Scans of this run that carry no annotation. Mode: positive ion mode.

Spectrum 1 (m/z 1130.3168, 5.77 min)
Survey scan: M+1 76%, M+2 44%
91.0580 : 52%
149.0450 : 30%
167.0557 : 62%
168.0566 : 10%
221.0847 : 27%
225.0431 : 63%
226.0444 : 10%
239.0952 : 100%
240.0957 : 26%
241.0921 : 12%
281.0520 : 12%
285.0094 : 40%
286.0106 : 11%
299.0619 : 95%
300.0631 : 31%
301.0596 : 22%
344.9757 : 16%
355.0703 : 70%
356.0703 : 27%
357.0693 : 27%
359.0284 : 75%
360.0284 : 28%
361.0269 : 27%
415.0391 : 11%
418.9976 : 11%
429.0904 : 19%
430.0899 : 9%
431.0880 : 10%

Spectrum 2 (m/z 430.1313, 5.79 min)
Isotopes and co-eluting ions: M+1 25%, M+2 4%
97.0112 : 100%
430.1322 : 6%

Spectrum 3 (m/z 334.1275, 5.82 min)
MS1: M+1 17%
95.0859 : 2%
274.1088 : 4%
294.1150 : 100%
314.1212 : 80%
317.2847 : 2%
334.1274 : 37%

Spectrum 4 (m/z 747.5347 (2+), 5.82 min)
117.0914 : 4%
124.0811 : 4%
125.0004 : 3%
131.0708 : 3%
133.0862 : 32%
155.0996 : 3%
177.1120 : 15%
184.0735 : 100%
185.0771 : 13%
199.1254 : 2%
221.1394 : 3%
708.8232 : 3%

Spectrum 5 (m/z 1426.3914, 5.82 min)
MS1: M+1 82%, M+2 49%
149.0448 : 29%
167.0554 : 66%
221.0845 : 36%
225.0432 : 64%
226.0432 : 13%
227.0208 : 7%
239.0948 : 94%
240.0961 : 24%
241.0928 : 9%
281.0514 : 14%
285.0092 : 36%
286.0091 : 9%
299.0622 : 100%
300.0633 : 30%
301.0590 : 16%
344.9748 : 13%
355.0690 : 51%
356.0706 : 19%
357.0655 : 15%
359.0289 : 72%
360.0278 : 21%
361.0260 : 16%
415.0357 : 19%
418.9938 : 11%
429.0892 : 16%
430.0905 : 7%
702.1115 : 8%
1260.8262 : 6%

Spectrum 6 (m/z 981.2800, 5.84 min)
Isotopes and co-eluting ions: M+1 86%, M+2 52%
73.0474 : 47%
91.0580 : 61%
149.0448 : 28%
167.0560 : 54%
168.0567 : 9%
184.0731 : 13%
221.0848 : 21%
222.0859 : 11%
225.0428 : 50%
226.0432 : 12%
239.0954 : 69%
240.0956 : 21%
281.0518 : 16%
282.0529 : 9%
285.0102 : 24%
299.0619 : 100%
300.0625 : 41%
301.6797 : 12%
341.0186 : 8%
344.9761 : 15%
355.0699 : 45%
356.0713 : 33%
359.0290 : 84%
360.0302 : 37%
415.0389 : 20%
416.0365 : 10%
429.0919 : 21%
430.0876 : 15%

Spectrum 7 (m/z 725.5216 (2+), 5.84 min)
102.0680 : 8%
111.1172 : 6%
113.0597 : 4%
117.0914 : 12%
124.0809 : 6%
131.0705 : 7%
133.0862 : 100%
134.0896 : 3%
146.0940 : 6%
155.0996 : 7%
167.0555 : 3%
168.1092 : 4%
175.0968 : 4%
177.1125 : 38%
184.0742 : 16%
199.1261 : 8%
218.8067 : 15%
221.1392 : 14%
225.0431 : 3%
236.8903 : 3%
239.0947 : 6%
265.1635 : 3%
299.0628 : 6%
299.0991 : 3%
502.3400 : 3%

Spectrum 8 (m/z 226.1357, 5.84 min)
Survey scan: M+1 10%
151.0891 : 1%
184.0890 : 1%
208.1243 : 1%
218.7956 : 1%
226.1358 : 100%

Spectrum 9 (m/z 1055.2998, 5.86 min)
73.0475 : 52%
91.0580 : 48%
149.0450 : 28%
167.0558 : 55%
168.0562 : 7%
221.0842 : 24%
222.0852 : 7%
225.0432 : 49%
226.0434 : 13%
239.0950 : 77%
240.0956 : 20%
281.0502 : 13%
285.0099 : 36%
286.0108 : 9%
299.0620 : 100%
300.0629 : 40%
344.9769 : 19%
345.9762 : 7%
355.0701 : 72%
356.0714 : 38%
359.0289 : 56%
360.0294 : 27%
415.0363 : 18%
416.0401 : 12%
418.9946 : 9%
419.9951 : 6%
429.0891 : 12%
430.0889 : 9%

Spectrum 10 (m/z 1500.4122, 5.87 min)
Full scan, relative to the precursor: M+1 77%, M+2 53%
149.0449 : 31%
167.0558 : 52%
221.0847 : 27%
225.0428 : 69%
226.0442 : 15%
227.0209 : 6%
239.0952 : 100%
240.0964 : 20%
241.0933 : 8%
281.0515 : 13%
285.0107 : 24%
286.0109 : 6%
295.1046 : 6%
299.0620 : 86%
300.0627 : 26%
301.0591 : 12%
341.0200 : 7%
344.9761 : 13%
355.0702 : 51%
356.0718 : 16%
357.0684 : 11%
359.0289 : 57%
360.0285 : 20%
361.0272 : 10%
415.0354 : 13%
418.9915 : 8%
429.0895 : 17%
702.0305 : 9%

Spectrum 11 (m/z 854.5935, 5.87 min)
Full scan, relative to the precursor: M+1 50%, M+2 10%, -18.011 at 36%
86.0970 : 6%
125.0001 : 2%
184.0736 : 100%

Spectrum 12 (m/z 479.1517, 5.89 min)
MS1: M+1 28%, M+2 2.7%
97.0112 : 100%
479.1517 : 7%

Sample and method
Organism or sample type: Danio rerio
Mass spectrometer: Thermo Q Exactive HF-X Orbitrap
Study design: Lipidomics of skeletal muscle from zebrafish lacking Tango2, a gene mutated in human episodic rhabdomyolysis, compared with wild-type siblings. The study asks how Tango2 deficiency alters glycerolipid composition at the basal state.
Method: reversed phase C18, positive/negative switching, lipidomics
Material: muscle
Time: 4 weeks
Genotype: wild type
Sample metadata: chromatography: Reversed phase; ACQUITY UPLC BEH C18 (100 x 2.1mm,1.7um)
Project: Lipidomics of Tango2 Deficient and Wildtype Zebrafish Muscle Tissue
